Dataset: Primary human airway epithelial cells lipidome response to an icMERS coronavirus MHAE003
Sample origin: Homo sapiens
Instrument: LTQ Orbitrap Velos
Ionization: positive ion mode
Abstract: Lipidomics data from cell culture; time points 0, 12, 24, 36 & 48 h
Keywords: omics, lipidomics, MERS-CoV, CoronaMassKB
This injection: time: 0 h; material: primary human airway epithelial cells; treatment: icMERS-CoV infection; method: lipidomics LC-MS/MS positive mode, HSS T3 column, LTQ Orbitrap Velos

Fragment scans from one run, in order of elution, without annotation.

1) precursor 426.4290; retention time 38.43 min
mass/charge:
370.4540 127.0612 396.6835 407.7011 410.3771 123.1466
Int.:
100 15 8 3 3 3

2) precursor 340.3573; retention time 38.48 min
mass/charge:
323.3693 285.2694 88.1118 268.2237 295.3160 140.0376 99.0805 331.2661 281.3228 305.3729 271.2149 141.0891
Int.:
100 72 55 41 21 21 18 18 18 17 16 16

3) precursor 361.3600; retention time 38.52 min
mass/charge:
343.3779 305.2247 239.2974 217.2136 149.1428 135.0741 259.2609 163.1922 245.2575 203.2491 175.1355 177.1921 233.2100 189.2137 165.1454 97.1249 205.2082 344.3306 109.1447 306.1656 249.2990 111.0726
Int.:
100 57 36 31 25 19 15 13 11 11 10 10 10 7 7 7 7 7 6 5 5 5

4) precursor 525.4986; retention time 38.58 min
mass/charge:
469.3302 480.7280 255.2689 507.0070 465.4880 470.1210 479.7719 489.7615 462.5572 269.2997 516.6795 425.2070 239.2829 399.2142 438.6884 426.4280 256.1087 309.3429 297.3088 379.3745 441.3876 381.3692
Int.:
100 40 31 31 26 16 14 12 11 10 9 8 7 7 7 6 6 6 6 6 5 5

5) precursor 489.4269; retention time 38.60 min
mass/charge:
433.4993 431.5013 419.5031 391.4771 481.2474 401.4230 413.7642 457.5467 335.3707 233.2611 251.2496 432.4122 416.6567 405.4390 446.8116 444.8299 404.1121 480.4554 365.2686 349.6710 349.0638 279.3088
Int.:
100 54 24 22 21 20 18 18 14 14 13 12 12 12 12 11 11 11 10 9 9 8

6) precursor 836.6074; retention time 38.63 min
mass/charge:
227.2551 777.7665 819.7850 818.7456 734.6428 255.3113 749.8315 651.7275 653.6985 759.7423 706.5059 199.2050 802.8234
Int.:
100 33 21 20 19 11 9 9 7 7 4 4 3

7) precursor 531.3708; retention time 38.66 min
mass/charge:
475.4332 474.5766 512.6788 473.5322 514.6898 501.4496 486.4892 496.6719 443.4441 487.4137 456.4193 495.6689 222.9963 391.4099 418.4069 346.3737 499.4883 472.4299 249.3039 239.2274 414.4004 278.3281
Int.:
100 66 58 48 46 25 21 19 17 17 17 16 14 14 13 13 13 12 12 12 12 11

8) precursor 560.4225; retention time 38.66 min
mass/charge:
473.4546 542.6326 515.4810 541.6000 502.7053 503.5445 543.6317 497.4975 442.4189 441.4746 504.5464 474.2503 524.8688 498.5386 501.6115 500.5629 475.4310 525.6921 308.3533 516.5914 517.6589 485.4835
Int.:
100 97 92 82 25 23 19 17 15 15 14 10 9 9 7 7 6 6 5 5 4 4

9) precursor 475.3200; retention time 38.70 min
mass/charge:
363.1989 419.2610 362.1953 418.2553 268.3000 361.1941 140.1432 309.0930 245.1380 285.6882 288.7094 230.8849 281.1955
Int.:
100 71 58 16 12 12 9 7 7 7 7 7 7

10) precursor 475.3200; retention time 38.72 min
mass/charge:
418.4110 419.3981 417.4830 362.2854 363.2975
Int.:
100 95 17 8 8

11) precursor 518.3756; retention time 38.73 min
mass/charge:
417.2549 361.1922 473.3175
Int.:
100 62 54

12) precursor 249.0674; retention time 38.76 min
mass/charge:
132.1198 231.2931 221.1804 232.2115 155.1479 153.0014 208.1092 189.2134 203.2282 135.1325 165.1031 173.1742 152.0909 163.1999 175.1752 137.0781 166.1882 60.0208 223.1691
Int.:
100 62 13 12 10 10 9 9 9 8 7 7 7 5 4 4 3 3 3

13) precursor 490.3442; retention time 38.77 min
mass/charge:
455.5270 474.4297 435.5039 431.5062 379.4132 459.7359 151.1743 472.7670 434.5345 447.5373 432.4048 483.3913 163.1478 349.3990 403.4325 365.4268 177.1584 405.6921 437.7538 193.1021 191.2203 375.4344
Int.:
100 76 50 44 43 33 25 23 21 21 20 19 17 15 15 14 14 14 13 13 12 11

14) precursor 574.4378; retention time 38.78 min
mass/charge:
474.4651 473.4619 517.5209 475.4854 516.5786 556.5693 518.4485 555.5797 515.4935 489.5644 255.2862 227.2307 529.6274 514.6609 557.6093 539.6315 511.5731 461.3893 538.6547 537.6694 528.6108 472.7070
Int.:
100 59 54 44 41 35 33 31 22 12 11 10 9 9 9 6 5 5 5 5 4 3

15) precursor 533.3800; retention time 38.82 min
mass/charge:
474.4940 514.7091 472.9796 516.6970 477.5399 525.0812 497.8633 476.6780
Int.:
100 12 6 5 5 4 3 3

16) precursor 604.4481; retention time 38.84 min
mass/charge:
132.1339 586.6368 473.4870 587.5710 492.5946 585.6884 559.6239 548.0397 491.5454 568.8013 569.7833 541.7079 548.8694 545.6621 546.6628 528.6926 544.6019 517.5063 572.9106 550.7673 459.6673 132.8928
Int.:
100 40 22 17 17 11 9 8 7 7 7 6 6 5 5 4 4 3 3 3 3 3

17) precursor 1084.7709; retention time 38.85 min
mass/charge:
255.2806 227.2693 1068.0171 1067.2770 387.3681
Int.:
100 44 13 4 4

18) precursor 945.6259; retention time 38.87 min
mass/charge:
473.4584 417.3806 361.2698
Int.:
100 27 26

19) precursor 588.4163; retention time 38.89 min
mass/charge:
473.4418 530.5556 570.7275 569.8707 571.6650 528.6161 529.5874 515.5667 532.6251 476.4082 475.4740 546.7762 514.6652 556.6252 531.6093 527.7415 543.0056 553.5263 543.7975 417.4541 554.9780 366.3739
Int.:
100 69 69 26 25 21 20 14 14 12 11 11 9 8 8 8 8 8 7 7 7 6

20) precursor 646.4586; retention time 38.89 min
mass/charge:
156.1381 174.1483 174.0889 184.0722 98.0966 369.2304 524.0308 317.2235 506.8322 247.9643 260.1500 111.0892 195.8350 492.8731 588.3533 113.1211
Int.:
100 45 21 21 12 7 7 7 6 6 6 6 6 6 6 5

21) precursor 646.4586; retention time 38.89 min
mass/charge:
174.1892 628.5563 156.1400 629.6152 548.7197 541.7463 540.6961 534.6622 590.8605
Int.:
100 85 42 10 8 6 4 4 3

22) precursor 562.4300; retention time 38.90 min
mass/charge:
544.6826 543.7083 475.4758 474.5539 545.5797 504.6108 390.4457 502.6033 503.6878 500.5212 477.4952 517.6796 467.3064 476.3985 515.7089 516.7717 487.6633 526.8243 501.6011 499.7223 520.9708 459.4428
Int.:
100 69 66 63 19 17 16 16 16 13 12 12 12 12 11 10 7 7 7 7 6 6

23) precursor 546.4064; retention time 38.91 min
mass/charge:
473.4798 489.7549 474.4608 529.5798 528.6299 490.5277 527.7151 488.5885 476.4862 417.2841 420.3917 475.4100 511.6896
Int.:
100 49 30 28 23 22 15 6 4 4 4 4 4

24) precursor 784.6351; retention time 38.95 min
mass/charge:
473.4279 725.6349 417.3748 184.0882 766.6694 599.6178 767.7197 474.3069 643.7155 724.6989 208.0569 697.7188
Int.:
100 19 14 14 10 9 6 5 5 4 4 4

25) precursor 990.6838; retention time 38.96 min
mass/charge:
878.9232 905.7144 851.3296 789.8661 634.5156 652.4579 903.4586 739.8992 852.7657 425.2190 828.7206 955.5803 733.6198 973.9667 774.9493 973.2426 947.9514 954.7214 655.8035 812.5045 442.2734 515.6055
Int.:
100 87 55 54 51 42 42 41 40 38 36 36 35 35 31 31 30 29 27 25 25 24

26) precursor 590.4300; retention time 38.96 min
mass/charge:
118.1226 116.1070 311.2578 117.1103 280.1663 106.9085 381.3902 109.1006 95.0858 442.2096 532.4836 116.9338 440.8773 555.8243 292.7622 336.3167 110.8900
Int.:
100 44 40 22 7 5 4 4 4 4 4 4 3 3 3 3 3

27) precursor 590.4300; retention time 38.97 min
mass/charge:
573.5835 280.2609 572.6827 571.8701 545.4465 530.6537 554.5905 475.5643 546.9913 532.6839 531.4952 533.6104 574.6739 473.5599 534.9194 478.4800 529.9827 581.4813 558.6096 474.5806 450.5053 504.2795
Int.:
100 91 80 25 16 12 10 9 9 9 8 8 8 7 7 6 6 6 6 5 4 4

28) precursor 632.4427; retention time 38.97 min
mass/charge:
142.1223 184.0730 545.3564 104.1067 160.1333 520.4035 207.9961 425.3975 527.3477 361.1852 160.0740 441.1056 469.9775 305.1136 352.9586
Int.:
100 66 34 26 23 22 20 19 17 14 12 11 10 10 10

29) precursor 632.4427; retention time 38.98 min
mass/charge:
614.5559 160.1274 519.5781 142.1320 545.5793 520.6214 527.5805 476.6555 473.5315 615.6130 518.5973 574.6675 587.8915 576.6910 477.6914
Int.:
100 57 28 24 14 14 11 7 6 5 5 4 4 4 4

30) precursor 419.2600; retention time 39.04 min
mass/charge:
363.1986 362.1954 307.1360 306.1333 250.0698 361.1921 251.0732
Int.:
100 33 26 22 3 3 3

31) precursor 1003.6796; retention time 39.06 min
mass/charge:
901.9097 985.9706 918.9059 841.9503 945.9587 693.3990 930.2324 745.9750 863.8375 915.2462 931.6838 765.6136 507.4750 892.0831 855.7832 932.8423 921.7510 606.8931 761.7201 667.7605 884.9655 968.0460
Int.:
100 87 59 58 45 38 36 35 33 33 32 32 32 31 31 31 30 30 30 30 29 27

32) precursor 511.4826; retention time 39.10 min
mass/charge:
140.1846 213.2261 455.3251 465.6585 476.6991 138.1326 464.6664
Int.:
100 79 13 7 6 4 4

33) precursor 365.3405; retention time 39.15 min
mass/charge:
109.1012 123.1168 95.0855 137.1324 151.1480 113.0597 155.1065 347.3305 97.1012 111.1168 165.1637 179.1429 137.0959 127.0752 123.0806 151.1116 179.1794 169.1220 183.1378 197.1533 165.1271 193.1586
Int.:
100 88 63 63 58 42 37 33 31 26 25 23 22 20 20 19 18 18 15 15 14 14

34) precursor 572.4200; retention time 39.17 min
mass/charge:
100.1122 473.3179 417.2552 514.3448 361.1927
Int.:
100 16 16 7 4

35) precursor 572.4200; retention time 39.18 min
mass/charge:
473.4514 514.5350 554.6642 515.5107 474.2475 553.6480 417.4117 516.5167 536.7938 527.6121
Int.:
100 69 8 6 5 5 4 4 4 4

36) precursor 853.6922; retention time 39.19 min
mass/charge:
309.3262 286.9901 349.3572 283.0187 287.9940 288.9926 381.3817 184.0740 95.0851 139.9789 498.8504 108.9925 827.1800 361.9358 681.7756 116.9869 343.7282
Int.:
100 76 67 37 25 21 12 9 7 6 6 6 6 5 5 5 5

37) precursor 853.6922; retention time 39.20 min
mass/charge:
593.6968 548.6843 793.8409 835.8795 547.6783 668.8660 287.1550 382.4545 283.1716 768.3898 794.8557 741.8804 795.9495 819.8975 310.3461 817.8269 769.0792 599.5386 289.1417 807.8344 667.8208 836.7953
Int.:
100 91 47 37 37 36 35 35 29 28 28 25 21 20 19 16 15 15 12 12 12 12

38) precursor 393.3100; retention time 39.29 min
mass/charge:
310.0551 281.3380 109.1395 151.1290 123.1034 201.2096 374.4396 364.0192 225.2653 137.1538 291.2558 165.1523 193.2259 150.1382 111.1185 271.3312 377.9726 311.2829 195.1453
Int.:
100 43 18 15 15 14 13 12 12 9 9 8 7 6 6 6 4 4 4

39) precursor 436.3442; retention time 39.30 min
mass/charge:
419.4998 391.4722 154.1038 390.6991 417.7734
Int.:
100 34 5 5 4

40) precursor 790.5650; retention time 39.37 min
mass/charge:
772.7964 605.7562 756.8011 754.7737 636.6146 184.1501 435.4172 606.5156 461.4049 773.7290
Int.:
100 88 29 12 7 6 5 5 5 4

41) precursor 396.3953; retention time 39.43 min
mass/charge:
379.4638 267.2047 283.3487 339.7562 309.3593 169.1922 234.2500 144.1425 197.2036
Int.:
100 24 20 19 11 10 9 8 8

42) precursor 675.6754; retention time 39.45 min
mass/charge:
184.0732 185.0769 138.1277 338.3414 139.1307 563.4215 186.0772 400.7300 321.3165 553.4548 483.8969 289.2159 216.0770 488.2085 535.6542 527.4506 114.9914 387.1470
Int.:
100 16 10 7 6 6 5 4 4 4 3 3 3 3 3 3 3 3

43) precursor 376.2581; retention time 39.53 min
mass/charge:
358.4413 359.3289 293.3328 320.3770 165.1974 302.3420 207.2369 341.2695 331.4042 316.3734 99.1378 299.2973 135.1625 318.3596 204.2324 177.1571 313.3803 332.6624 125.0777 333.3803 137.0917
Int.:
100 30 24 19 16 15 11 11 7 7 6 6 6 5 5 4 4 4 3 3 3

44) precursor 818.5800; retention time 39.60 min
mass/charge:
800.7717 784.7822 633.8602 184.1183 706.8844 704.7104 775.7550 677.7899 782.8583 758.9116 757.7994 664.7429
Int.:
100 29 27 11 8 5 4 4 4 3 3 3

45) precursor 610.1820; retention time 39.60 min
mass/charge:
355.0694 285.0092 221.0839 299.0614 149.0447 239.0943 281.0509 400.9843 418.9946 415.0358 167.0553 344.9760 225.0425
Int.:
100 41 29 25 20 18 13 11 10 9 7 6 3

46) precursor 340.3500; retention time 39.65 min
mass/charge:
213.2678 306.0332 256.3025 81.0795 95.1342 149.1915 324.3584 157.1735 136.1292 185.2371 163.2135 98.1321 228.2523 128.0833 142.1248 143.1658 153.1734 121.1609
Int.:
100 93 65 63 62 62 59 58 57 53 53 50 49 49 48 43 42 41

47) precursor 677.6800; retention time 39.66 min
mass/charge:
659.7054 553.6006 321.3716 341.3055 619.6179 660.6243 603.6689 621.5959 554.5573 617.7493 283.2626 601.6024 589.5899 651.3907 163.1940 256.2610 625.9578 565.6386 618.7791 620.7628 635.8944 645.7964
Int.:
100 72 45 41 36 27 26 22 22 19 16 14 14 13 12 11 10 9 9 8 8 8

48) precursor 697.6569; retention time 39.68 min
mass/charge:
599.7203 680.6921 679.6653 638.7523 637.6957 639.7026 600.8043 623.8155 384.6773 621.6249 577.6953 652.7146 573.7874 681.7292 672.2929 360.3792 578.8950 595.7624 640.7766 661.7686 673.0615 642.7956
Int.:
100 52 50 47 23 20 19 18 18 13 13 12 12 10 9 8 7 7 7 6 6 6

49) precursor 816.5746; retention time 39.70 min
mass/charge:
798.8110 782.8386 631.8053 780.8826 702.7819 184.1638 675.8606 662.7305 799.9279
Int.:
100 40 22 18 9 7 6 5 4

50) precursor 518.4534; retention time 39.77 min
mass/charge:
406.4859 363.4424 501.6116 473.4376 291.2949
Int.:
100 11 5 4 3

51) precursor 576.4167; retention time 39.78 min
mass/charge:
558.6931 557.6619 559.6883 489.4951 531.6016 516.5278 520.6294 476.5057 464.5535 517.6537 540.7034 475.6602 541.5590 491.5517 529.6191 530.6243 513.6098 488.7408 544.7211 495.7501 435.6956 543.7581
Int.:
100 70 29 19 17 15 13 13 12 11 11 10 10 10 9 9 8 7 5 5 5 4

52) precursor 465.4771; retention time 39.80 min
mass/charge:
140.1727 420.4513 409.3507 448.5010 446.7316 405.4917
Int.:
100 40 37 14 6 5

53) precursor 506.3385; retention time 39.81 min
mass/charge:
450.3644 373.4454 460.7094 474.6556 209.2167 459.6564 462.7032 443.7601 419.4397 253.2640 205.2303 430.5097 469.7283 445.8860 464.5307 449.3553 490.3297 491.7468 384.6966 478.7026 334.3802
Int.:
100 99 80 54 49 48 47 44 42 41 39 36 35 33 31 31 30 29 29 29 28

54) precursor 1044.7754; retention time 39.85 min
mass/charge:
1027.9082 387.4785 359.4283 299.3223 271.3295 1026.4417 801.8839 343.4103 1028.5507 782.8057 431.4899 1013.6118 272.1776 773.8810 959.7368 579.7117 651.7669 491.4115 604.7223 790.1696 701.7050 315.3606
Int.:
100 35 35 31 26 17 11 11 10 7 7 6 6 6 5 5 5 5 5 5 5 5

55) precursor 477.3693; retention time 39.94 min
mass/charge:
421.4987 460.4552 419.3961 209.2545 221.2346 193.2294 404.4959 415.6922 422.6574 390.6509 161.0818 334.8554
Int.:
100 45 27 9 7 6 6 5 5 5 4 4

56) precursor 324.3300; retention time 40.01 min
mass/charge:
256.3029 279.1647 111.1363 307.3643 125.0772 179.2132 212.2422 180.1207 267.3166 85.0826 184.2186 81.1137 197.2473 153.1916 252.2915 236.2910 210.1950 303.2112 191.1657 205.2516 281.2807 156.1494
Int.:
100 86 81 52 45 32 26 22 22 17 16 16 15 13 11 8 8 7 6 6 6 6

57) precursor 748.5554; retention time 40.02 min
mass/charge:
227.2006 184.0733 255.2318 199.1691
Int.:
100 58 15 15

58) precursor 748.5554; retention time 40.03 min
mass/charge:
227.2880 731.7574 255.3164 730.8380 184.1653 199.2323 607.7996
Int.:
100 61 18 18 18 10 4

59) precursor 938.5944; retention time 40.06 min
mass/charge:
920.7970 853.7825 852.9327 851.8026 921.7501 907.0260 674.7314 903.7703 836.6893 880.8748 502.5430 776.6970 704.5254 675.6375 875.7839 876.8209 880.2111 777.7461 825.9650 802.1211 753.8177 798.9484
Int.:
100 39 24 22 22 21 17 15 15 13 10 10 9 9 9 9 8 8 8 7 7 7

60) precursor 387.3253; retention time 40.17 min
mass/charge:
201.1699 370.3562 369.2789 219.1765 173.1048
Int.:
100 9 9 8 7
